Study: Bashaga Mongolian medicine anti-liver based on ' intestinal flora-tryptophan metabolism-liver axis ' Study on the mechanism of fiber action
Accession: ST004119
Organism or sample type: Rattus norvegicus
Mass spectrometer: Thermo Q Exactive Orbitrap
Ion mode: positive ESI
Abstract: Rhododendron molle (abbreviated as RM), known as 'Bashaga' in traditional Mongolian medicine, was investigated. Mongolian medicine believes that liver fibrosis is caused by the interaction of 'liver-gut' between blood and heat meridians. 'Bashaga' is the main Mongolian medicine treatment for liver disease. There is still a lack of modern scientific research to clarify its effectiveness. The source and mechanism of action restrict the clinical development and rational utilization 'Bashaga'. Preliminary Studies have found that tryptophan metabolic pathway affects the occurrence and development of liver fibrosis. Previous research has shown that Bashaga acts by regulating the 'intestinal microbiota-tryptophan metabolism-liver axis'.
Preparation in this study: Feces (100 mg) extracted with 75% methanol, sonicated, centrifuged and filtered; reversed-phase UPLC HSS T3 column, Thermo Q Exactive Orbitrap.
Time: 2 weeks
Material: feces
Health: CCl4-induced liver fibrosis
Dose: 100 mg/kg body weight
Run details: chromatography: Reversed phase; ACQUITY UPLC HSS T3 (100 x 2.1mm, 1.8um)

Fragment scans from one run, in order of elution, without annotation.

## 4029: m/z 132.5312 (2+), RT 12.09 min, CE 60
59.931 7
88.005 16
88.507 7
89.002 100
90.001 6
97.010 12
97.512 8
98.008 92
98.509 6
99.006 7
100.510 41
107.013 8
109.515 11
112.018 6
115.964 15
117.960 75
118.968 23
135.970 22

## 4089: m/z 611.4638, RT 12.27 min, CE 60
90.921 17
263.921 19
320.254 20
364.063 19
426.158 23
537.896 19
542.880 21
611.461 100

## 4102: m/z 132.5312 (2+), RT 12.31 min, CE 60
59.931 8
88.005 14
88.507 7
89.002 100
89.504 6
90.001 7
97.010 12
97.512 7
98.008 94
98.508 7
99.006 7
100.510 38
107.013 6
109.515 10
115.964 14
117.960 73
118.968 23
135.970 22

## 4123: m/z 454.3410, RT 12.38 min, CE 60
73.029 38
169.838 21
238.996 17
404.904 20
454.340 100

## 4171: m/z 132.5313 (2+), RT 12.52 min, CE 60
59.931 8
88.005 17
88.507 7
89.003 100
89.503 7
90.001 7
97.010 12
97.512 5
98.008 91
99.006 6
99.513 5
100.510 35
107.013 7
109.516 11
115.964 14
117.960 73
118.968 25
135.970 22

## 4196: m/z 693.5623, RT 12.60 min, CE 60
59.050 15
63.075 14
73.052 14
403.762 18
476.109 16
688.054 18
693.563 100

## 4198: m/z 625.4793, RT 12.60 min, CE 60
81.155 14
92.305 100
93.748 16
280.422 16
417.835 18
486.913 15
625.477 73

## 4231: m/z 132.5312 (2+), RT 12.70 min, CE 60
59.931 8
88.005 15
88.507 6
89.002 100
89.504 6
90.001 7
97.010 11
97.512 8
98.008 99
99.006 7
100.510 35
107.013 8
109.516 11
115.964 15
117.960 76
118.968 26
119.957 6
135.970 22

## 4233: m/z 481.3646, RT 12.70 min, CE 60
75.000 8
104.063 9
118.062 10
149.172 11
155.135 9
290.972 9
384.992 11
437.652 11
481.366 100

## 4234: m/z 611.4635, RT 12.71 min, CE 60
54.053 13
87.044 23
91.058 35
133.152 20
437.829 24
611.462 100

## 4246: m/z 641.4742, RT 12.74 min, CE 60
66.513 10
92.304 57
149.744 9
172.372 9
218.726 10
283.879 11
537.056 10
641.474 100

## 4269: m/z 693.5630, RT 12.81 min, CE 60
59.050 9
188.795 8
693.561 100

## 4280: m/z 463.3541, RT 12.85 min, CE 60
116.144 4
200.237 22
201.240 4
254.276 3
311.235 35
397.486 3
445.343 4
463.354 100

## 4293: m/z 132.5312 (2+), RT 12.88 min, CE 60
59.931 8
88.005 14
88.507 9
89.002 100
89.503 7
90.001 5
97.010 11
97.512 6
98.008 89
98.509 6
99.006 7
100.510 35
107.013 8
109.516 11
115.964 13
117.960 70
118.968 24
135.970 21

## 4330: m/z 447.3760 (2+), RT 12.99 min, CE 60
67.055 13
69.071 9
81.070 4
91.055 9
92.304 8
93.070 7
107.967 41
109.102 11
119.086 8
121.065 27
136.088 15
137.097 19
138.099 10
164.083 27
165.091 86
166.094 48
192.945 4
429.368 100
